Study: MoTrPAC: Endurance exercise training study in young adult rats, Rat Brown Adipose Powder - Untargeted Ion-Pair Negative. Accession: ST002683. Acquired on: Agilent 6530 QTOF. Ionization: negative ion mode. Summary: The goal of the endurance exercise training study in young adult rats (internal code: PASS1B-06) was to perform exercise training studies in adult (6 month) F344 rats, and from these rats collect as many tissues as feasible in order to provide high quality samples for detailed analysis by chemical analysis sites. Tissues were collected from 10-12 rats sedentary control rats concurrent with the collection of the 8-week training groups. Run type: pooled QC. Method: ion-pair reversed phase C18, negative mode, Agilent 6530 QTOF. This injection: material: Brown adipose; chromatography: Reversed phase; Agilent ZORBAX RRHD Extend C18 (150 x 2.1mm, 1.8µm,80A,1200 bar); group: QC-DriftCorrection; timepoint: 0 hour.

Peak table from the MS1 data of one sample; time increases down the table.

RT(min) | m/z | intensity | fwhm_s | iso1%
15.63 | 605.455 | 7.5e3 | 3 | -
15.63 | 467.293 | 2.9e3 | 8 | -
15.63 | 650.370 | 2.2e3 | 11 | -
15.63 | 736.057 | 2.2e3 | 22 | -
15.65 | 547.278 | 7.8e3 | 6 | 24
15.65 | 656.315 | 6.1e3 | 6 | 45
15.65 | 826.270 | 5.9e3 | 6 | 38
15.65 | 717.234 | 5.9e3 | 7 | 35
15.65 | 632.257 | 5.8e3 | 7 | 32
15.65 | 911.247 | 5.1e3 | 7 | 41
15.65 | 1081.203 | 3.4e3 | 7 | 38
15.67 | 666.433 | 8.0e3 | 5 | 42
15.67 | 788.583 | 6.2e3 | 5 | 59
15.67 | 802.212 | 4.6e3 | 7 | 35
15.67 | 887.190 | 3.9e3 | 7 | 33
15.67 | 741.291 | 3.6e3 | 7 | -
15.67 | 996.224 | 3.4e3 | 7 | 44
15.67 | 972.167 | 3.3e3 | 7 | 31
15.67 | 528.217 | 3.0e3 | 6 | -
15.67 | 774.566 | 3.0e3 | 6 | 57
15.67 | 402.298 | 2.9e3 | 25 | 28
15.67 | 748.437 | 2.3e3 | 4 | -
15.67 | 534.165 | 2.2e3 | 4 | -
15.67 | 533.395 | 1.9e3 | 5 | -
15.68 | 461.144 | 8.6e3 | 6 | 20
15.68 | 443.239 | 8.4e3 | 6 | 36
15.68 | 449.188 | 8.1e3 | 6 | -
15.68 | 663.458 | 7.9e3 | 5 | 46
15.68 | 883.676 | 6.7e3 | 4 | 52
15.68 | 680.297 | 4.9e3 | 6 | 40
15.68 | 609.527 | 3.6e3 | 6 | 60
15.68 | 531.192 | 2.7e3 | 5 | -
15.68 | 495.302 | 2.6e3 | 43 | -
15.68 | 458.170 | 2.5e3 | 6 | -
15.68 | 765.275 | 2.4e3 | 6 | -
15.68 | 850.253 | 2.0e3 | 6 | -
15.70 | 1081.719 | 9.3e3 | 20 | -
15.70 | 567.342 | 3.2e3 | 6 | -
15.70 | 651.079 | 2.7e3 | 19 | -
15.70 | 561.357 | 2.3e3 | 45 | -
15.70 | 665.095 | 2.2e3 | 22 | -
15.70 | 821.034 | 2.0e3 | 13 | -
15.70 | 545.284 | 2.0e3 | 31 | -
15.72 | 416.285 | 2.7e3 | 6 | -
15.73 | 631.471 | 3.4e3 | 5 | 47
15.73 | 953.041 | 3.0e3 | 21 | 24
15.73 | 481.124 | 2.6e3 | 26 | -
15.73 | 566.101 | 2.6e3 | 12 | -
15.75 | 650.266 | 4.5e3 | 5 | -
15.75 | 384.312 | 3.7e3 | 5 | -
15.75 | 735.242 | 3.5e3 | 6 | -
15.75 | 905.200 | 2.4e3 | 6 | -
15.75 | 802.596 | 2.2e3 | 6 | 46
15.75 | 626.349 | 2.1e3 | 6 | -
15.75 | 387.287 | 2.1e3 | 5 | -
15.77 | 411.252 | 8.6e3 | 5 | 30
15.77 | 565.287 | 5.5e3 | 6 | -
15.77 | 852.612 | 4.3e3 | 5 | 49
15.77 | 540.367 | 3.6e3 | 7 | 40
15.77 | 396.147 | 3.5e3 | 39 | -
15.77 | 706.312 | 2.8e3 | 6 | 39
15.77 | 450.300 | 2.6e3 | 5 | -
15.77 | 820.220 | 2.5e3 | 7 | -
15.78 | 1108.714 | 6.7e3 | 5 | 49
15.78 | 1193.692 | 4.5e3 | 5 | 67
15.78 | 664.383 | 4.3e3 | 8 | -
15.78 | 805.440 | 3.5e3 | 5 | 51
15.78 | 834.530 | 2.1e3 | 10 | 46
15.78 | 382.130 | 2.0e3 | 14 | -
15.80 | 1180.193 | 7.5e3 | 8 | 46
15.80 | 667.356 | 5.3e3 | 6 | 39
15.80 | 572.331 | 2.2e3 | 7 | -
15.82 | 352.210 | 2.0e3 | 4 | -
15.83 | 415.307 | 8.7e3 | 5 | 34
15.83 | 974.385 | 3.9e3 | 7 | 54
15.83 | 613.336 | 2.0e3 | 5 | -
15.85 | 566.382 | 2.1e3 | 10 | 59
15.85 | 596.356 | 2.0e3 | 9 | -
15.87 | 401.899 | 9.5e3 | 23 | -
15.87 | 996.742 | 9.1e3 | 22 | -
15.87 | 602.350 | 6.3e3 | 6 | -
15.87 | 569.359 | 5.2e3 | 7 | 39
15.87 | 231.944 | 5.0e3 | 25 | -
15.87 | 316.921 | 4.7e3 | 23 | -
15.87 | 611.373 | 3.4e3 | 7 | -
15.87 | 868.064 | 2.8e3 | 20 | 23
15.87 | 1038.019 | 2.7e3 | 22 | -
15.87 | 701.402 | 2.4e3 | 6 | 43
15.87 | 578.349 | 2.0e3 | 7 | -
15.88 | 715.416 | 7.4e3 | 5 | 48
15.88 | 1166.697 | 6.7e3 | 21 | -
15.88 | 610.373 | 3.6e3 | 8 | -
15.88 | 390.311 | 3.5e3 | 17 | -
15.88 | 704.422 | 2.5e3 | 6 | -
15.88 | 1122.997 | 2.4e3 | 22 | -
15.88 | 641.427 | 2.1e3 | 4 | -
15.90 | 494.300 | 5.6e3 | 52 | -
15.90 | 450.299 | 3.4e3 | 5 | 24
15.90 | 755.445 | 3.0e3 | 7 | 35
15.90 | 250.145 | 2.8e3 | 6 | -
15.90 | 712.443 | 2.2e3 | 5 | 46
15.90 | 800.392 | 1.9e3 | 5 | -
15.92 | 744.287 | 8.4e3 | 5 | 24
15.92 | 829.266 | 6.6e3 | 4 | 38
15.92 | 914.242 | 4.7e3 | 5 | 39
15.92 | 999.221 | 4.6e3 | 4 | -
15.92 | 1054.352 | 4.0e3 | 6 | 54
15.92 | 1084.198 | 3.4e3 | 4 | -
15.92 | 1169.176 | 2.8e3 | 4 | 43
15.92 | 571.349 | 2.5e3 | 8 | -
15.92 | 161.093 | 2.4e3 | 6 | -
15.93 | 905.199 | 9.0e3 | 5 | -
15.93 | 990.176 | 6.9e3 | 5 | -
15.93 | 390.226 | 6.1e3 | 5 | 22
15.93 | 387.252 | 5.9e3 | 7 | 28
15.93 | 1075.153 | 5.7e3 | 4 | -
15.93 | 489.355 | 3.5e3 | 8 | 31
15.95 | 970.672 | 4.6e3 | 4 | 54
15.95 | 983.608 | 4.5e3 | 4 | -
15.95 | 486.380 | 4.4e3 | 8 | 48
15.95 | 1068.585 | 2.7e3 | 4 | 45
15.97 | 961.626 | 8.6e3 | 5 | 65
15.97 | 1173.627 | 7.6e3 | 5 | 42
15.97 | 543.305 | 4.9e3 | 6 | -
15.97 | 828.611 | 4.6e3 | 5 | 45
15.97 | 1075.712 | 4.2e3 | 5 | 54
15.97 | 647.291 | 3.2e3 | 6 | -
15.97 | 644.317 | 2.8e3 | 6 | 46
15.97 | 1097.694 | 2.2e3 | 4 | 39
15.98 | 415.307 | 7.5e3 | 5 | -
15.98 | 437.267 | 4.4e3 | 8 | 36
15.98 | 500.263 | 3.2e3 | 9 | 31
16.00 | 568.363 | 8.9e3 | 7 | 37
16.00 | 749.357 | 4.9e3 | 8 | 43
16.00 | 562.358 | 4.2e3 | 11 | -
16.00 | 835.547 | 4.1e3 | 6 | 51
16.00 | 746.383 | 3.4e3 | 5 | 37
16.00 | 1187.743 | 3.2e3 | 5 | 62
16.00 | 848.548 | 2.7e3 | 15 | -
16.00 | 610.405 | 2.3e3 | 6 | -
16.00 | 560.333 | 2.2e3 | 11 | -
16.02 | 1190.718 | 6.3e3 | 6 | 59
16.02 | 752.333 | 4.7e3 | 9 | 29
16.02 | 143.992 | 4.4e3 | 10 | -
16.02 | 558.333 | 4.1e3 | 8 | -
16.02 | 834.532 | 3.9e3 | 12 | -
16.02 | 820.516 | 2.2e3 | 12 | -
16.02 | 620.325 | 2.1e3 | 10 | -
16.02 | 523.329 | 1.9e3 | 5 | -
16.03 | 355.265 | 6.1e3 | 6 | 36
16.03 | 655.442 | 2.0e3 | 10 | 36
16.03 | 718.433 | 2.0e3 | 7 | -
16.07 | 506.326 | 4.6e3 | 7 | 42
16.07 | 945.579 | 3.4e3 | 5 | 43
16.07 | 1056.821 | 3.3e3 | 5 | 75
16.07 | 306.253 | 3.3e3 | 6 | -
16.07 | 948.553 | 2.3e3 | 7 | 59
16.08 | 419.241 | 8.7e3 | 8 | 30
16.08 | 615.459 | 7.4e3 | 6 | 51
16.08 | 437.145 | 5.9e3 | 7 | 19
16.08 | 618.433 | 4.6e3 | 5 | 38
16.08 | 425.189 | 4.1e3 | 7 | 26
16.08 | 811.679 | 3.5e3 | 4 | 59
16.08 | 504.217 | 2.8e3 | 6 | -
16.08 | 501.245 | 2.0e3 | 4 | -
16.10 | 422.214 | 9.5e3 | 7 | 27
16.10 | 630.388 | 2.1e3 | 6 | 43
16.12 | 611.369 | 7.4e3 | 7 | -
16.12 | 608.393 | 3.9e3 | 7 | 37
16.12 | 549.344 | 3.0e3 | 6 | -
16.12 | 1051.518 | 2.4e3 | 10 | 51
16.12 | 434.169 | 2.4e3 | 8 | -
16.12 | 923.863 | 2.1e3 | 8 | 61
16.13 | 1181.198 | 3.8e3 | 12 | 37
16.15 | 559.471 | 4.7e3 | 4 | 49
16.17 | 537.488 | 5.5e3 | 6 | 38
16.18 | 732.453 | 5.2e3 | 5 | 44
16.18 | 854.628 | 4.0e3 | 5 | 51
16.20 | 416.242 | 9.8e3 | 6 | -
16.20 | 463.160 | 7.9e3 | 8 | 24
16.20 | 413.268 | 6.1e3 | 6 | 28
16.20 | 669.458 | 4.7e3 | 7 | -
16.20 | 887.615 | 2.9e3 | 6 | -
16.20 | 717.507 | 2.5e3 | 5 | 70
16.20 | 752.466 | 2.3e3 | 5 | -
16.20 | 685.518 | 2.2e3 | 4 | -
16.20 | 460.185 | 2.1e3 | 8 | 30
16.22 | 445.255 | 9.1e3 | 6 | 31
16.22 | 670.463 | 9.0e3 | 6 | 38
16.22 | 667.489 | 8.7e3 | 6 | 41
16.22 | 451.204 | 7.2e3 | 6 | 25
16.22 | 611.543 | 4.6e3 | 8 | 40
16.22 | 889.724 | 4.3e3 | 6 | -
16.22 | 890.726 | 3.9e3 | 4 | -
16.22 | 889.587 | 3.3e3 | 7 | 56
16.22 | 886.611 | 3.2e3 | 7 | -
16.22 | 533.207 | 2.9e3 | 7 | -
16.22 | 530.232 | 2.8e3 | 9 | -
16.22 | 527.258 | 2.3e3 | 6 | 34
16.25 | 818.626 | 2.2e3 | 5 | -
16.27 | 771.479 | 3.0e3 | 9 | 52
16.27 | 854.300 | 2.2e3 | 7 | -
16.28 | 600.371 | 3.8e3 | 7 | -
16.28 | 684.346 | 2.5e3 | 7 | -
16.30 | 549.293 | 8.4e3 | 6 | 31
16.30 | 634.271 | 6.4e3 | 6 | 23
16.30 | 804.226 | 4.9e3 | 6 | 28
16.30 | 889.203 | 4.6e3 | 6 | 31
16.30 | 974.179 | 4.4e3 | 6 | 26
16.30 | 578.352 | 4.1e3 | 6 | 33
16.30 | 1059.158 | 2.5e3 | 6 | -
16.30 | 1144.137 | 2.4e3 | 7 | -
16.30 | 552.350 | 2.2e3 | 7 | -
16.32 | 719.248 | 4.7e3 | 7 | 30
16.33 | 231.944 | 5.4e3 | 85 | -
16.33 | 373.296 | 3.8e3 | 5 | -
16.35 | 569.358 | 4.0e3 | 8 | -
16.35 | 566.102 | 2.6e3 | 81 | -
16.35 | 354.227 | 2.0e3 | 6 | -
16.37 | 736.057 | 2.3e3 | 70 | -
16.38 | 492.319 | 3.5e3 | 12 | -
16.40 | 1166.696 | 8.8e3 | 72 | -
16.42 | 596.393 | 6.3e3 | 8 | -
16.42 | 604.365 | 3.1e3 | 6 | -
16.42 | 443.248 | 3.0e3 | 8 | -
16.42 | 708.327 | 3.0e3 | 5 | 32
16.42 | 821.034 | 2.1e3 | 82 | -
16.43 | 444.315 | 3.0e3 | 6 | -
16.43 | 854.300 | 2.8e3 | 9 | 47
16.43 | 506.243 | 2.6e3 | 5 | 44
16.43 | 939.278 | 2.4e3 | 8 | 43
16.43 | 769.322 | 2.1e3 | 7 | -
16.45 | 392.242 | 6.1e3 | 5 | 22
16.45 | 389.267 | 4.8e3 | 6 | 25
16.45 | 684.345 | 4.1e3 | 6 | 25
16.45 | 386.328 | 3.3e3 | 6 | -
16.47 | 467.287 | 2.9e3 | 9 | -
16.47 | 390.312 | 2.6e3 | 46 | -
16.47 | 597.396 | 2.6e3 | 8 | -
16.48 | 357.281 | 2.5e3 | 8 | -
16.50 | 494.305 | 3.6e3 | 6 | -
16.52 | 953.041 | 3.5e3 | 69 | -
16.52 | 1038.018 | 3.3e3 | 66 | -
16.52 | 861.504 | 2.0e3 | 6 | -
16.53 | 351.252 | 3.9e3 | 5 | -
16.53 | 354.226 | 3.2e3 | 7 | -
16.53 | 1122.996 | 3.0e3 | 44 | -
16.53 | 417.322 | 1.9e3 | 7 | -
16.55 | 651.079 | 2.7e3 | 82 | -
16.57 | 868.063 | 3.7e3 | 66 | -
16.58 | 445.369 | 3.0e3 | 5 | 47
16.60 | 748.486 | 3.0e3 | 11 | 63
16.60 | 494.329 | 2.5e3 | 10 | -
16.62 | 851.540 | 7.9e3 | 34 | 41
16.62 | 459.331 | 3.7e3 | 8 | 37
16.62 | 571.372 | 3.7e3 | 9 | 41
16.62 | 1021.496 | 2.6e3 | 65 | -
16.62 | 716.459 | 2.6e3 | 10 | -
16.62 | 848.558 | 2.4e3 | 17 | -
16.62 | 568.397 | 2.0e3 | 7 | -
16.62 | 685.491 | 2.0e3 | 10 | 42
16.63 | 396.146 | 4.3e3 | 69 | -
16.67 | 572.311 | 2.7e3 | 9 | 34
16.75 | 417.323 | 9.4e3 | 6 | 25
16.77 | 544.281 | 4.8e3 | 32 | -
16.78 | 415.325 | 2.6e3 | 7 | 38
16.82 | 333.280 | 5.0e3 | 6 | 28
16.83 | 806.292 | 6.1e3 | 7 | 44
16.83 | 891.268 | 5.3e3 | 6 | 39
16.83 | 976.247 | 4.6e3 | 6 | 35
16.83 | 1146.202 | 2.7e3 | 7 | 43
16.83 | 848.568 | 2.4e3 | 18 | -
16.83 | 590.392 | 2.4e3 | 14 | -
16.83 | 729.595 | 2.4e3 | 16 | -
16.85 | 721.314 | 7.2e3 | 7 | 35
16.85 | 1061.224 | 3.9e3 | 7 | 37
16.87 | 580.383 | 2.1e3 | 10 | 46
16.90 | 369.301 | 2.3e3 | 6 | -
16.93 | 577.374 | 9.8e3 | 7 | 23
16.93 | 484.277 | 4.1e3 | 10 | 32
16.93 | 662.352 | 3.1e3 | 5 | 46
16.93 | 610.408 | 3.1e3 | 7 | 35
16.95 | 613.383 | 6.8e3 | 8 | -
16.95 | 844.574 | 2.3e3 | 12 | -
16.98 | 863.576 | 2.3e3 | 17 | -
17.00 | 848.522 | 3.0e3 | 19 | -
17.00 | 793.587 | 2.0e3 | 9 | 50
17.03 | 1102.452 | 2.6e3 | 50 | -
17.05 | 923.506 | 8.5e3 | 7 | 55
17.05 | 463.290 | 5.3e3 | 7 | 35
17.05 | 674.497 | 4.1e3 | 7 | 56
17.05 | 359.296 | 3.7e3 | 6 | -
17.05 | 945.494 | 2.6e3 | 7 | -
17.05 | 983.819 | 2.4e3 | 9 | 79
17.05 | 529.274 | 2.2e3 | 8 | -
17.05 | 538.197 | 2.0e3 | 6 | -
17.05 | 1018.478 | 1.9e3 | 40 | -
17.07 | 447.271 | 8.6e3 | 8 | 30
17.07 | 465.176 | 8.2e3 | 8 | 27
17.07 | 671.522 | 8.2e3 | 6 | 51
17.07 | 453.219 | 5.4e3 | 8 | 25
17.07 | 613.560 | 4.9e3 | 8 | 47
17.07 | 1029.875 | 3.5e3 | 8 | 74
17.07 | 895.772 | 3.4e3 | 6 | 91
17.07 | 535.223 | 2.3e3 | 8 | -
17.07 | 462.202 | 2.3e3 | 10 | -
17.08 | 848.531 | 3.6e3 | 21 | -
17.08 | 532.249 | 2.6e3 | 8 | -
17.12 | 572.312 | 3.5e3 | 8 | 36
17.12 | 1012.861 | 2.7e3 | 15 | -
17.13 | 593.552 | 4.3e3 | 6 | -
17.13 | 615.534 | 4.2e3 | 5 | 48
17.17 | 1011.858 | 3.4e3 | 13 | -
17.17 | 641.551 | 2.7e3 | 5 | -
17.17 | 619.567 | 2.6e3 | 5 | -
17.18 | 977.912 | 8.0e3 | 7 | 68
17.18 | 835.545 | 5.3e3 | 27 | -
17.18 | 668.404 | 4.5e3 | 6 | -
17.18 | 605.406 | 3.2e3 | 6 | 40
17.18 | 863.586 | 2.6e3 | 9 | -
17.18 | 476.261 | 2.5e3 | 5 | -
17.18 | 491.192 | 2.1e3 | 6 | -
17.20 | 859.556 | 2.5e3 | 8 | -
17.23 | 957.637 | 3.7e3 | 41 | -
17.25 | 842.581 | 2.1e3 | 32 | -
17.26 | 409.312 | 8.4e3 | 6 | 34
17.28 | 945.491 | 5.4e3 | 6 | -
17.28 | 1030.467 | 2.6e3 | 6 | 64
17.30 | 463.289 | 9.8e3 | 6 | 33
17.30 | 446.331 | 4.5e3 | 6 | 28
17.30 | 373.311 | 3.2e3 | 6 | -
17.30 | 590.445 | 2.1e3 | 6 | -
17.31 | 606.380 | 7.0e3 | 7 | 40
17.31 | 684.396 | 6.3e3 | 6 | 45
17.31 | 621.401 | 4.2e3 | 6 | 37
17.31 | 886.602 | 2.2e3 | 12 | -
17.33 | 794.570 | 2.9e3 | 21 | -
17.35 | 846.558 | 4.9e3 | 51 | -
17.35 | 670.629 | 3.3e3 | 25 | -
17.35 | 477.307 | 2.4e3 | 8 | -
17.36 | 472.346 | 6.2e3 | 6 | 34
17.36 | 944.582 | 3.7e3 | 26 | -
17.40 | 747.613 | 2.2e3 | 28 | -
17.41 | 297.280 | 9.3e3 | 6 | -
17.41 | 819.634 | 2.2e3 | 18 | -
17.43 | 941.609 | 2.3e3 | 27 | -
17.45 | 141.017 | 2.4e3 | 22 | -
17.46 | 879.574 | 4.1e3 | 9 | -
17.46 | 413.328 | 3.6e3 | 28 | -
17.46 | 746.614 | 3.5e3 | 27 | -
17.46 | 818.587 | 3.1e3 | 51 | -
17.46 | 733.550 | 2.7e3 | 44 | -
17.48 | 802.616 | 2.3e3 | 29 | -
